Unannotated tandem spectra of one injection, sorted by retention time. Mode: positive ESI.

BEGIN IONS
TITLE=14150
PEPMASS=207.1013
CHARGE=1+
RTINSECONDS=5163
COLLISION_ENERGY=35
151.996 38
175.027 25
176.029 298
177.086 999
178.015 135
180.087 85
191.906 30
193.069 157
END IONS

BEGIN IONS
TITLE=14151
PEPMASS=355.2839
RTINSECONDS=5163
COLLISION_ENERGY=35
145.056 29
149.104 206
157.114 24
183.066 26
191.087 26
196.998 23
203.044 40
223.098 24
225.151 40
245.239 250
255.011 32
257.189 85
259.076 23
263.197 292
265.057 45
267.002 82
280.795 48
283.181 31
297.142 29
309.212 29
313.300 53
314.250 234
319.307 45
326.212 38
327.352 78
331.342 28
332.053 91
337.285 999
END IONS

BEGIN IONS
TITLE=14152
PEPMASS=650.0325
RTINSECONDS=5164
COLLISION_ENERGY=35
215.252 116
255.113 119
263.208 117
312.884 139
329.055 152
343.115 128
367.930 128
369.274 133
395.355 111
405.971 109
407.082 110
435.228 220
441.483 102
450.268 290
451.288 185
463.335 304
488.551 118
516.460 114
517.426 89
521.268 134
533.202 140
537.653 145
589.295 351
593.542 453
595.790 98
613.193 235
614.039 164
631.315 999
END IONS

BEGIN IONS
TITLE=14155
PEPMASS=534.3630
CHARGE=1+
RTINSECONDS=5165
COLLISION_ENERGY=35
206.867 114
271.042 55
287.304 76
297.132 56
315.188 74
322.986 105
341.288 110
350.205 71
356.152 127
357.292 59
367.394 149
375.113 125
384.920 67
388.320 99
394.248 107
435.333 327
449.047 75
461.248 90
466.360 59
473.358 281
475.210 150
477.501 198
490.342 67
491.232 249
498.689 117
500.018 272
505.275 59
517.450 999
END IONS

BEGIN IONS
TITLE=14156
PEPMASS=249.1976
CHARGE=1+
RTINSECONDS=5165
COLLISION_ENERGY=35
104.945 525
105.981 431
123.024 999
123.987 952
END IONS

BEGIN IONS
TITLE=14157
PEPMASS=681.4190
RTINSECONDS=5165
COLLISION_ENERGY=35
267.136 35
286.191 62
301.130 999
311.174 21
391.263 22
433.203 23
437.346 23
449.152 32
451.332 28
463.153 29
493.529 21
504.401 20
507.329 23
519.279 42
549.083 657
557.361 42
563.380 20
569.786 94
589.606 25
593.330 25
595.279 99
607.267 24
620.892 38
631.419 21
635.613 36
640.012 34
653.517 22
663.447 161
END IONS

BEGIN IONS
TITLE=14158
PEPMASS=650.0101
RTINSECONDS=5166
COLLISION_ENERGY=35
235.070 207
239.109 224
261.209 170
271.088 256
305.372 189
309.228 208
312.335 280
336.271 160
377.273 395
385.127 188
399.451 188
435.904 199
467.358 253
476.213 179
478.466 204
487.520 266
514.515 147
537.477 205
565.388 159
575.646 437
589.290 477
591.364 251
593.130 315
603.486 172
606.303 194
619.363 235
631.335 999
632.642 220
END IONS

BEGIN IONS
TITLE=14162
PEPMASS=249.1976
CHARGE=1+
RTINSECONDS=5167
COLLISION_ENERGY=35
104.942 519
106.073 413
123.012 999
123.978 944
END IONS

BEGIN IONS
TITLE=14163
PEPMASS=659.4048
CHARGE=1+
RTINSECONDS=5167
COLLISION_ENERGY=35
307.282 69
337.290 172
431.372 56
517.355 999
615.281 119
627.159 22
641.379 519
END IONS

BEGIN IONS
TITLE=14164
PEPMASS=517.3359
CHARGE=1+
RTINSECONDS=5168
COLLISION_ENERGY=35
195.191 21
227.119 26
239.150 21
253.116 53
255.098 30
267.306 30
271.275 26
273.127 44
313.076 23
317.122 22
389.270 25
407.384 93
425.459 76
443.280 114
481.451 42
499.313 999
END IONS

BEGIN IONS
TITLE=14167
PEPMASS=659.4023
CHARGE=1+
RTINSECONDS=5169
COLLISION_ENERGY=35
237.249 21
307.375 87
337.401 204
353.236 25
379.196 21
431.404 47
517.299 999
518.436 26
561.547 51
615.278 126
627.170 21
641.401 651
END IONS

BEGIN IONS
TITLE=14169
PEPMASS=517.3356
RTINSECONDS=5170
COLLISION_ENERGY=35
253.208 66
273.259 91
301.149 32
329.260 55
331.184 28
373.375 31
375.218 28
389.227 53
407.395 91
425.320 156
443.391 127
447.308 24
449.237 27
459.177 30
461.341 54
465.274 21
471.350 31
481.396 67
499.423 999
END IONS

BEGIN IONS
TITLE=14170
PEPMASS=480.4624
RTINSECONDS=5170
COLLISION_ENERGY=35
173.036 51
217.023 90
237.295 50
251.128 133
254.047 90
275.186 154
294.267 62
313.071 98
317.252 169
330.164 87
334.146 65
337.820 76
341.068 69
352.319 62
355.061 73
370.380 44
371.249 66
380.311 125
388.218 50
404.223 69
419.929 75
420.840 150
422.348 257
439.312 133
444.531 50
450.399 136
462.427 999
463.307 129
END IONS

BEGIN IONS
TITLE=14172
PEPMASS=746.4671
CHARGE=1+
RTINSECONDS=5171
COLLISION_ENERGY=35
257.177 147
307.261 197
313.662 179
343.245 164
428.327 209
499.277 150
516.198 112
517.370 999
524.545 112
531.285 377
535.349 461
549.335 218
558.820 118
559.432 128
575.228 154
582.243 126
593.174 94
629.373 103
632.311 120
643.251 275
661.124 205
669.654 95
678.088 150
686.740 220
692.727 107
699.926 243
727.747 146
728.447 261
END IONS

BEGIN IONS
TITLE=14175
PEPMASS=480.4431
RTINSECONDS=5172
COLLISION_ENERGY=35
198.846 75
206.168 100
213.023 75
213.910 71
222.109 50
231.116 98
256.301 154
268.320 139
294.229 161
307.191 87
319.216 65
322.216 62
352.662 273
353.412 100
365.339 62
391.048 54
392.217 255
393.842 83
405.379 67
408.431 129
412.657 79
420.334 234
426.318 80
444.299 127
446.181 46
447.470 107
462.358 999
463.171 186
END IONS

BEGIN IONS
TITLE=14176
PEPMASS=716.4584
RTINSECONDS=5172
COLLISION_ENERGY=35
286.282 94
445.860 87
453.251 88
454.516 95
467.423 95
468.418 88
483.363 87
486.094 160
497.898 178
498.763 143
504.422 129
524.050 95
527.045 245
543.983 110
562.719 102
598.669 209
600.195 154
640.499 84
642.273 110
645.422 164
655.602 92
656.780 175
663.572 88
672.805 125
680.971 555
697.666 168
698.387 999
699.438 345
END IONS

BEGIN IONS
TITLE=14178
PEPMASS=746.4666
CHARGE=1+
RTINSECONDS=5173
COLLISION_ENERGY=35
277.241 129
373.088 95
395.350 71
424.236 68
425.150 88
426.303 87
453.288 95
467.106 119
469.540 133
483.316 121
498.325 72
517.304 999
531.440 239
535.269 292
539.045 72
544.447 181
547.038 71
596.518 92
605.984 111
648.856 72
661.611 99
677.245 99
682.972 72
686.564 112
693.760 92
699.843 116
726.037 159
729.261 272
END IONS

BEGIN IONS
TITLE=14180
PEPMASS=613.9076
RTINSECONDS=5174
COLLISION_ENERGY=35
297.302 44
309.316 54
350.925 31
369.167 31
397.217 69
409.268 45
423.143 66
483.383 88
491.791 38
498.238 34
514.223 38
526.293 37
528.331 31
537.625 36
541.516 45
544.790 389
545.465 999
546.470 330
553.451 71
554.658 45
566.965 93
567.626 83
578.449 40
579.584 35
581.293 32
592.379 86
595.281 241
596.167 71
END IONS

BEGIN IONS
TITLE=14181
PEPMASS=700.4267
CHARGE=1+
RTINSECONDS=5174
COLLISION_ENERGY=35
211.060 148
322.170 155
353.110 97
361.155 92
364.232 78
369.318 100
398.113 120
402.103 97
402.994 64
429.510 102
441.521 67
465.476 94
485.458 999
495.993 92
497.689 48
503.333 510
521.297 144
530.249 106
532.606 103
547.160 84
587.219 62
629.042 287
647.438 509
655.756 98
665.164 594
681.713 183
682.506 163
683.124 175
END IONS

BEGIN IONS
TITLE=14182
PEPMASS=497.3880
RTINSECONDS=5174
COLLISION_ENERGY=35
184.897 258
194.936 155
206.980 191
211.241 184
235.138 159
237.249 285
249.174 854
252.997 219
265.182 141
267.223 149
283.210 184
292.985 181
317.302 151
321.234 176
325.067 219
335.009 371
342.981 137
349.297 276
367.096 259
379.281 191
395.166 181
409.401 235
423.259 761
437.175 348
451.314 186
460.993 190
479.235 999
480.182 174
END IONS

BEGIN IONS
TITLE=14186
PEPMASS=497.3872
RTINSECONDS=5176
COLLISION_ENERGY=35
181.040 90
185.121 104
197.195 131
207.248 111
249.307 217
253.070 118
267.028 107
278.917 70
295.308 81
325.048 106
329.348 154
329.991 72
351.269 134
353.114 100
365.244 102
367.098 162
383.141 118
395.377 124
409.280 141
420.977 186
423.284 222
433.962 88
436.692 134
437.317 153
439.247 259
460.830 82
479.364 999
487.947 109
END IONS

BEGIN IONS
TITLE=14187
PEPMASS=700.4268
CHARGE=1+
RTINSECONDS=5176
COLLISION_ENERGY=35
233.139 126
253.181 281
271.323 145
393.120 228
437.042 95
467.393 440
475.685 100
485.413 796
503.361 999
512.181 243
521.308 497
530.107 149
531.375 129
538.485 117
558.853 169
605.320 409
612.408 144
621.640 249
629.396 94
632.186 99
640.000 96
646.478 103
647.389 490
662.165 154
664.533 335
665.308 132
682.076 731
682.762 201
END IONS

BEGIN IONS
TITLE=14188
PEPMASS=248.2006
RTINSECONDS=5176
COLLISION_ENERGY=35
104.983 437
121.952 999
END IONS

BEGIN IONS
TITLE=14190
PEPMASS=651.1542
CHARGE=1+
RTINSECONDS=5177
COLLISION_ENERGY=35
271.039 999
433.013 62
475.190 36
501.237 23
519.161 630
565.128 51
632.556 22
END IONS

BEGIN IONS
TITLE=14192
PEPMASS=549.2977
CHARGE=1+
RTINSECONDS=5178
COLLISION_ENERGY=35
234.221 139
234.976 83
249.204 999
294.802 107
296.335 84
297.115 157
301.101 253
323.173 69
324.045 98
335.344 260
337.414 71
345.150 78
359.374 112
381.113 95
398.929 152
431.418 87
432.325 71
437.297 100
475.199 102
489.821 218
491.076 285
499.485 159
502.594 73
503.409 213
512.691 234
517.320 165
530.467 309
531.378 670
END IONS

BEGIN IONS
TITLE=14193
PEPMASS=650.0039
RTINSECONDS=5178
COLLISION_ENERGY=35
248.126 97
270.800 107
295.049 89
321.317 120
325.405 97
327.268 158
383.419 113
400.180 107
422.986 147
435.297 100
436.273 91
443.362 104
450.696 85
463.154 89
491.239 999
492.207 178
501.166 142
507.390 199
537.306 119
547.992 94
551.579 96
589.405 181
603.515 208
613.452 115
616.601 147
622.380 148
631.401 681
632.260 214
END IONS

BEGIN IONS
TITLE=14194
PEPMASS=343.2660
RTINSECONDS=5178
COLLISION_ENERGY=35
109.034 34
123.039 28
135.039 24
162.985 32
165.060 34
176.981 27
190.930 25
207.052 28
221.048 78
245.061 70
247.219 24
263.154 47
269.187 28
287.130 33
301.125 24
307.314 86
314.388 50
315.290 30
325.167 999
325.793 27
END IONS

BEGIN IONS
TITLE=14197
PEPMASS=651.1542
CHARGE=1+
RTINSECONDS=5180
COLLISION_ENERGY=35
271.127 999
433.081 44
475.062 36
519.087 600
565.019 42
END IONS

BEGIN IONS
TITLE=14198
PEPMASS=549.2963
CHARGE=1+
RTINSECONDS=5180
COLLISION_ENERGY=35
213.210 52
233.052 57
249.238 999
264.931 69
296.316 56
301.108 236
337.201 63
339.156 87
359.157 178
363.894 109
377.332 130
391.476 75
399.207 54
401.455 72
412.699 54
419.159 73
431.388 89
442.288 55
487.348 67
489.352 176
491.193 165
499.539 72
503.706 52
505.456 62
512.816 182
513.666 84
517.388 209
531.296 492
END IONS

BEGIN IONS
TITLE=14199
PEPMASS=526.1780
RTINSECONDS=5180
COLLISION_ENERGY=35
201.138 247
271.177 354
275.118 332
296.268 265
316.988 237
339.321 615
352.661 295
358.082 245
368.314 219
369.246 267
393.341 854
407.359 249
408.960 293
412.427 423
428.099 639
451.427 221
452.415 242
465.303 738
467.294 449
468.158 257
481.579 276
489.321 244
491.490 601
495.126 236
505.923 319
507.466 999
509.371 604
517.180 479
END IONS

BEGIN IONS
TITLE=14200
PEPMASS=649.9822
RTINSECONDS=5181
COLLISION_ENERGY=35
297.260 35
307.112 29
338.759 35
343.179 40
364.260 42
376.422 32
377.242 43
399.327 45
409.289 33
425.416 55
459.106 41
462.389 51
475.457 89
485.020 53
491.326 999
492.389 217
503.434 37
507.340 201
519.533 35
520.456 45
536.603 29
546.406 31
575.341 43
577.484 43
590.305 30
617.620 70
631.387 194
632.323 65
END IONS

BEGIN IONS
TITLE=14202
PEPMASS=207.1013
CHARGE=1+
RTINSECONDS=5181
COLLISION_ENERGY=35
147.098 26
150.963 72
174.998 141
176.040 999
177.114 137
179.106 84
188.972 38
191.940 160
END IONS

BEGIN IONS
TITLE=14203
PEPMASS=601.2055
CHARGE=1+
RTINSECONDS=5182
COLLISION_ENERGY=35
211.091 144
271.284 104
301.020 241
305.947 127
311.255 111
325.289 94
327.036 124
331.189 157
333.341 117
378.294 104
385.265 146
402.697 201
428.210 114
435.423 290
451.072 138
465.547 126
467.372 127
499.076 126
507.009 94
509.936 127
529.089 211
541.545 114
550.819 111
554.164 136
555.306 465
565.348 242
582.449 235
583.102 999
END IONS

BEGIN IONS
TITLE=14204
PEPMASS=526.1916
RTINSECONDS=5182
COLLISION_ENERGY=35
257.804 144
265.094 234
280.347 114
323.196 202
337.210 246
339.305 369
340.410 129
362.703 196
371.410 280
394.439 195
397.379 351
405.246 211
412.297 341
413.906 124
426.202 128
434.890 135
437.215 260
438.375 188
465.451 228
468.246 283
479.747 121
481.117 183
482.431 159
490.162 264
490.931 157
497.340 114
507.938 999
508.905 378
END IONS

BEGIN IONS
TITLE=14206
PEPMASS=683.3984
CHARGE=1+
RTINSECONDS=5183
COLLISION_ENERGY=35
275.089 190
294.189 127
301.196 125
302.142 501
311.368 581
379.239 320
392.231 170
401.483 127
407.319 168
421.259 119
441.391 210
489.183 161
504.352 313
505.164 163
509.122 210
510.740 182
521.358 188
529.463 321
550.193 202
551.354 366
553.435 148
589.352 285
595.501 141
597.290 132
623.374 121
647.525 173
664.577 114
665.451 999
END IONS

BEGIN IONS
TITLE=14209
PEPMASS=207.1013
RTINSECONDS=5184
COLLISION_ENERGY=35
133.091 20
146.961 33
151.020 72
175.065 149
176.057 999
177.113 150
179.146 85
189.059 35
192.064 155
END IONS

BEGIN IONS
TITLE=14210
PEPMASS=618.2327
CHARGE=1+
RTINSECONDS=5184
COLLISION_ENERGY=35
185.135 215
251.193 175
287.213 143
301.040 137
325.181 534
371.167 130
409.430 243
413.773 219
421.289 270
429.026 148
447.767 374
459.233 297
469.471 137
505.219 379
511.471 220
517.347 227
518.014 143
520.931 207
545.405 165
556.606 157
559.502 132
563.438 296
564.505 149
589.265 156
590.188 136
595.181 189
600.680 728
601.493 999
END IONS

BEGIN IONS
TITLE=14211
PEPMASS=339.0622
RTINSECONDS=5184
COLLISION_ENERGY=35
108.995 36
123.119 43
148.863 36
171.026 46
177.067 77
179.076 65
187.173 38
209.017 50
221.191 59
223.146 127
226.080 39
245.143 36
251.196 55
254.155 52
254.980 57
257.203 37
267.102 49
279.112 156
281.281 118
285.129 41
295.242 68
297.156 151
302.213 50
303.379 186
311.310 87
320.218 599
321.211 999
324.065 49
END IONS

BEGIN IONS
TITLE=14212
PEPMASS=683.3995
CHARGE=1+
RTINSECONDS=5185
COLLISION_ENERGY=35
202.043 340
252.081 393
255.078 517
268.813 482
295.035 506
301.123 571
302.033 351
309.143 380
313.218 646
361.029 562
387.274 325
397.468 410
437.091 343
465.248 343
469.175 545
495.657 316
513.148 529
525.450 393
526.987 316
547.252 570
556.507 380
592.458 350
595.656 353
609.417 482
611.039 374
625.332 999
647.160 809
665.382 818
END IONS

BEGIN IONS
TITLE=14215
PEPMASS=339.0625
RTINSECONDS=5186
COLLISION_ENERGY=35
132.898 48
162.993 33
171.004 26
185.157 28
202.934 47
213.225 28
221.128 78
223.188 73
229.088 35
241.200 37
246.252 33
254.203 26
261.228 33
264.288 41
265.262 40
277.021 30
281.208 63
283.164 57
285.320 41
292.157 32
293.259 72
295.343 29
297.037 70
303.207 192
311.195 118
320.316 457
321.270 999
324.335 65
END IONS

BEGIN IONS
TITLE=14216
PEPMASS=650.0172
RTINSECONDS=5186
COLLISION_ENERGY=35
223.192 35
232.293 23
271.182 24
277.192 23
295.174 32
326.363 40
354.211 38
369.313 36
391.300 25
399.197 259
405.215 24
486.382 28
487.304 27
491.343 999
492.263 235
492.873 30
503.511 38
507.359 213
508.184 64
536.707 23
557.411 38
562.684 24
589.235 31
590.275 52
606.415 39
616.177 26
631.463 146
632.424 114
END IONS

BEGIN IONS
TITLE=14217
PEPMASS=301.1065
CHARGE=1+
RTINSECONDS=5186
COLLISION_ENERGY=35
145.002 84
162.935 56
233.199 90
234.016 410
235.075 999
285.185 48
END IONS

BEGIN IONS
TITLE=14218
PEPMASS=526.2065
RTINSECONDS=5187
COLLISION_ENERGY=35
191.193 190
244.845 265
264.257 243
270.089 153
279.299 221
290.796 153
295.319 179
301.075 130
333.898 176
335.106 114
336.286 310
337.057 108
338.362 744
340.252 500
341.272 108
357.314 102
365.392 272
380.309 267
393.139 108
394.454 472
409.071 163
410.041 174
447.667 123
477.325 220
490.388 410
491.525 167
508.382 999
509.439 199
END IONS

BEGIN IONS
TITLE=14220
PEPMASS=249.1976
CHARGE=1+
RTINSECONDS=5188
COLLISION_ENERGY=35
104.948 447
123.044 999
END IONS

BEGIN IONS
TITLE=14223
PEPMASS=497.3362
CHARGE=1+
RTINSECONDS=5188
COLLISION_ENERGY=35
185.038 380
479.356 999
END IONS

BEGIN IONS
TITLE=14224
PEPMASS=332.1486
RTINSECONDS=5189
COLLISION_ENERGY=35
301.001 999
313.217 43
314.293 37
315.096 28
END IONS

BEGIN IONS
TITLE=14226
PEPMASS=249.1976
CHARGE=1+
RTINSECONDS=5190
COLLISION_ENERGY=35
104.951 451
122.958 999
END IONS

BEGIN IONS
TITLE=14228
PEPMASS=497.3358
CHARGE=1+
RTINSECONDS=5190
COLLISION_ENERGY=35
184.992 342
479.384 999
END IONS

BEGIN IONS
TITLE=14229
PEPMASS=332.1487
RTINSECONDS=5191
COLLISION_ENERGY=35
300.997 999
315.129 20
END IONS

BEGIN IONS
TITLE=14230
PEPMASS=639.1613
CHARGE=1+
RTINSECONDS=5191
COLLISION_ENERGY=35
229.003 69
253.152 103
349.246 82
367.351 144
369.391 124
371.204 128
387.285 244
400.264 93
406.858 97
418.887 76
431.136 86
439.402 76
443.388 68
472.740 138
520.430 76
551.187 266
565.347 75
567.543 128
579.414 260
592.015 84
595.337 132
601.591 121
603.494 77
607.393 87
611.314 232
611.935 68
621.068 999
621.948 97
END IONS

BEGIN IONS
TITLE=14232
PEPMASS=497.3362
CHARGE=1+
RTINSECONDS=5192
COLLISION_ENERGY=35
185.045 236
186.139 68
480.348 999
END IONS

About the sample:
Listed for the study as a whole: Petroselinum crispum, blank sample
Acquired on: LTQ-FT (Thermo Fisher Scientific)
Sample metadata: cultivar: Paramount; tissue: shoot; treatment: greenhouse grown, 15N labeled
Study: LC-MS analysis of parsley
